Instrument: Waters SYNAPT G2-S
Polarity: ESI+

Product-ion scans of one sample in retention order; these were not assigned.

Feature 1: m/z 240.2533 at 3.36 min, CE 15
98.970	10
120.933	14
121.057	17
133.093	12
159.079	16
178.953	11
187.112	11
193.057	10
201.104	15
240.255	100

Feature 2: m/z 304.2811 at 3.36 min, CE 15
72.077	3
91.049	62
92.051	4
143.852	3
187.063	3
212.224	60
213.227	15
213.232	6
234.099	6
304.281	100

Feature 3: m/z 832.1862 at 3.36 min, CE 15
147.057	14
221.071	32
266.980	12
281.034	39
282.033	12
340.995	20
355.048	100
356.050	24
357.044	20
832.184	13

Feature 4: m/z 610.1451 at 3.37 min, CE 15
221.070	39
222.073	19
266.983	100
267.983	26
281.034	74
326.947	25
355.049	99
356.052	23
357.048	31
400.956	30

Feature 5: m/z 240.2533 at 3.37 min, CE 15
97.072	9
98.970	9
135.075	6
166.078	10
181.054	8
197.027	7
209.759	6
213.023	7
214.078	11
240.256	100

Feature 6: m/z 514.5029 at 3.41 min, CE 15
226.241	3
240.252	16
240.262	2
241.257	2
281.034	2
345.113	2
422.446	49
423.448	20
505.045	2
514.502	100

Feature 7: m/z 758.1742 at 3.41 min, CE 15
147.057	21
207.021	29
221.070	27
281.034	100
282.033	20
326.948	13
340.994	33
355.048	19
415.007	23
758.174	30

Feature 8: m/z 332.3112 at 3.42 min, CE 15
58.062	1
91.049	18
92.053	1
240.254	46
241.257	8
332.311	100

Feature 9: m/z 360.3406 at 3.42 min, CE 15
91.049	13
268.284	34
269.287	7
270.287	1
346.406	1
360.341	100

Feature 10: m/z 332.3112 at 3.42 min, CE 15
58.062	1
91.049	20
92.053	2
240.254	46
241.256	7
332.311	100

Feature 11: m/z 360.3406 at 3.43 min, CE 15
91.049	15
92.051	1
194.110	1
268.284	52
269.286	13
360.340	100

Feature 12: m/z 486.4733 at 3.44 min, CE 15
212.224	14
213.229	16
240.254	9
241.257	6
247.026	8
394.408	10
394.416	25
394.425	11
395.418	20
486.471	100

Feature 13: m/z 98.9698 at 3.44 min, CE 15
53.980	100

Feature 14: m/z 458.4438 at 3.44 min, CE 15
58.063	3
185.088	3
198.206	4
198.214	4
212.224	18
213.226	4
366.381	21
366.388	51
367.389	20
458.443	100

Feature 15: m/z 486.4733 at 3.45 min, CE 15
198.212	3
212.226	13
213.231	3
240.256	5
241.260	3
394.416	32
395.422	6
399.131	3
444.761	3
486.473	100

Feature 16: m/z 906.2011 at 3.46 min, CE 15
207.024	18
221.070	38
281.034	36
282.034	28
340.996	43
355.047	100
356.048	23
429.065	65
430.063	31
906.208	50

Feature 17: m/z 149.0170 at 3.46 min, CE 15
77.003	38
93.040	35
96.921	73
126.083	100

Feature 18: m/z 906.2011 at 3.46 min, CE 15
207.019	14
221.070	64
281.033	44
340.998	85
355.048	100
356.052	29
429.062	76
430.063	16
431.057	15
906.203	43

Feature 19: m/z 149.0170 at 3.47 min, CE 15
88.070	90
112.998	71
135.863	100

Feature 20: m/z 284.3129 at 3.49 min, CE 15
69.890	8
117.052	7
139.115	19
142.073	13
167.971	8
184.103	12
191.242	8
252.953	10
280.899	10
284.314	100

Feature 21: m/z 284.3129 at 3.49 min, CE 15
145.055	9
156.037	4
182.885	5
217.108	14
250.958	4
266.982	5
267.975	6
268.175	4
273.202	5
284.312	100

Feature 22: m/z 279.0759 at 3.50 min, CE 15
129.059	10
166.073	12
173.042	25
188.218	13
189.087	12
201.033	100
202.040	11
208.831	10
250.781	9
279.077	40

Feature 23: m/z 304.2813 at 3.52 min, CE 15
91.049	44
92.051	6
181.013	4
212.224	56
213.227	24
222.923	4
234.269	3
286.791	5
290.213	4
304.282	100

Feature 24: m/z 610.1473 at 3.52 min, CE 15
147.057	32
221.071	40
266.982	43
266.988	17
267.984	14
281.034	58
355.049	100
356.048	40
357.047	22
401.965	15

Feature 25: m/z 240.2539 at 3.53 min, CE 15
99.921	10
107.067	6
140.957	6
146.077	5
158.970	5
163.062	8
167.063	7
180.088	6
223.205	5
240.254	100

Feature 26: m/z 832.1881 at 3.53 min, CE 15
207.019	17
221.073	28
266.984	34
281.033	100
282.031	30
341.000	15
355.048	96
356.049	39
357.046	20
415.012	19

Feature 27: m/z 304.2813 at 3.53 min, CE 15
65.035	2
91.049	37
92.052	2
129.066	3
136.125	2
145.089	2
212.225	55
213.057	2
213.228	8
304.280	100

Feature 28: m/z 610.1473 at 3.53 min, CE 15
221.072	73
222.074	25
266.984	64
281.032	36
281.040	29
355.049	100
356.051	58
357.043	23
400.957	24
610.151	28

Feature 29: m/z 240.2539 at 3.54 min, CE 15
81.065	13
85.021	13
137.053	15
138.925	31
143.074	25
158.972	14
160.062	18
170.087	17
201.979	14
240.253	100

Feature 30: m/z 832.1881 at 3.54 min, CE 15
147.057	16
207.019	14
221.066	15
221.072	47
266.982	30
281.035	68
340.999	26
355.049	100
356.047	33
832.193	24

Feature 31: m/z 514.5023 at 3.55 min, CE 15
91.049	4
240.253	14
240.258	4
241.255	2
311.774	4
341.109	3
379.101	2
422.445	41
423.448	9
514.503	100

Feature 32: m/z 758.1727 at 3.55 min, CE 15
147.057	27
221.069	20
281.034	100
282.037	23
283.032	14
340.997	30
355.048	24
503.075	19
504.078	16
758.173	26

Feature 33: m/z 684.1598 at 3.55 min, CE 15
73.043	19
207.020	54
221.071	28
266.982	22
281.032	23
340.997	100
341.996	48
355.047	23
429.059	39
430.062	24

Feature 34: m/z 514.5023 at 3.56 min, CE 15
92.052	2
212.228	2
240.253	42
266.003	3
407.095	2
422.446	42
423.340	3
423.449	11
424.450	5
514.503	100

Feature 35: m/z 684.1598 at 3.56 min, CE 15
147.058	28
207.022	32
221.072	36
281.033	30
340.998	100
341.998	41
355.045	35
429.062	48
430.061	26
684.161	20

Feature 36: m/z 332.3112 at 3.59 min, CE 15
91.049	22
92.052	2
240.254	48
241.257	12
242.263	1
332.311	100

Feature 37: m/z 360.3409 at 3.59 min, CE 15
64.991	1
91.049	21
92.052	4
268.284	35
269.284	6
269.291	3
270.288	1
270.293	1
293.264	1
360.340	100

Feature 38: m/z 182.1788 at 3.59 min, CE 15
69.905	39
122.076	35
124.091	100
128.055	98
165.097	35

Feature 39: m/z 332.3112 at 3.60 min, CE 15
91.049	17
92.052	2
240.255	50
241.257	9
332.311	100

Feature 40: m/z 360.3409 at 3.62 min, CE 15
58.062	2
91.050	18
158.017	1
190.134	1
268.283	34
269.283	5
269.289	6
269.296	1
343.744	1
360.340	100

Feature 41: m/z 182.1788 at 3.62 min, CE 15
82.992	33
83.082	100
95.052	27
98.064	51
98.968	61
98.972	35
101.110	40
101.945	66
126.045	49
165.014	31

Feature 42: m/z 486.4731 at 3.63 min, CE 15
91.049	4
138.068	4
212.226	13
240.254	8
268.286	5
394.418	61
395.419	17
396.420	4
427.208	6
486.473	100

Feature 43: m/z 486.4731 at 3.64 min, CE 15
212.220	8
212.224	7
226.240	5
241.259	5
297.163	4
394.418	51
395.421	18
396.424	10
424.830	4
486.472	100

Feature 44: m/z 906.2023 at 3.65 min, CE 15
73.042	25
207.021	21
221.070	48
281.033	51
340.997	80
341.996	36
355.047	100
357.053	20
429.062	86
906.197	25

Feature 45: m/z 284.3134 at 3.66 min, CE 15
158.861	4
163.089	5
186.963	3
204.973	4
228.126	5
228.880	8
254.930	5
258.997	4
266.981	5
284.313	100

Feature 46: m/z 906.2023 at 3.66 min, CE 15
147.057	29
207.020	53
266.982	29
281.035	74
340.999	99
355.046	95
356.051	19
400.956	22
429.062	100
430.065	41

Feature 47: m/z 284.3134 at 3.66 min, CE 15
85.023	5
114.102	4
126.997	5
130.032	5
170.014	6
185.096	7
249.973	5
266.978	7
267.972	6
284.312	100

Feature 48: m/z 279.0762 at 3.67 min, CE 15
133.012	11
146.916	8
147.074	12
167.811	11
171.026	10
173.043	10
201.035	100
202.039	15
219.042	9
279.077	38

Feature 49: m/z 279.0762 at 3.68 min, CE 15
74.887	5
141.066	6
147.933	7
167.042	5
171.024	7
173.041	8
201.035	100
202.041	14
240.158	15
279.079	28

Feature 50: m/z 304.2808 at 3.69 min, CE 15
75.051	3
91.049	26
141.144	2
149.098	2
154.010	2
184.822	3
212.225	48
213.227	7
254.754	3
304.282	100

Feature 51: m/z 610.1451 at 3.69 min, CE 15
221.071	48
223.071	13
266.983	85
281.037	41
355.047	100
356.050	44
357.045	17
400.959	37
415.010	16
610.148	25

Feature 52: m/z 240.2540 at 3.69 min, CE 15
84.085	5
135.073	15
153.056	11
160.072	3
180.092	10
182.085	9
201.970	13
240.255	100

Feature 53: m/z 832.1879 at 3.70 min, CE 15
147.057	17
207.021	22
221.070	29
266.983	28
281.035	40
340.992	11
341.003	13
355.047	100
356.052	19
357.043	20

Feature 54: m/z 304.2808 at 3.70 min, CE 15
58.061	4
65.036	3
68.993	3
91.049	31
92.051	2
137.122	4
160.102	2
212.225	57
213.228	15
304.281	100

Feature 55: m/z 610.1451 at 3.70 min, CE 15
73.042	26
147.057	17
221.070	17
266.984	78
281.035	53
282.033	27
355.050	100
356.054	20
357.043	25
400.962	31

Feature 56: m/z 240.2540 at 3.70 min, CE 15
91.049	5
114.995	6
116.925	4
119.007	8
129.053	10
158.967	12
158.971	12
199.061	6
202.144	5
240.253	100

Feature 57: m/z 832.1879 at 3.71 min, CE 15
221.072	50
266.983	33
281.034	89
282.036	22
326.945	24
340.999	46
355.046	100
356.052	25
357.042	19
832.185	28

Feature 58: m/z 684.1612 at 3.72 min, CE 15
147.056	30
207.021	40
221.071	40
281.036	35
340.997	100
341.999	26
355.044	36
429.061	65
430.064	31
684.160	35

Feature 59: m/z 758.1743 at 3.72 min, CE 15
207.019	15
221.070	22
266.984	14
281.034	100
282.035	13
340.998	55
355.049	17
429.061	12
503.074	12
758.181	20

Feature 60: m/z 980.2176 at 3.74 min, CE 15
147.057	50
207.020	44
221.070	60
222.071	33
281.031	62
281.038	73
340.998	100
355.050	96
430.063	49
980.227	70
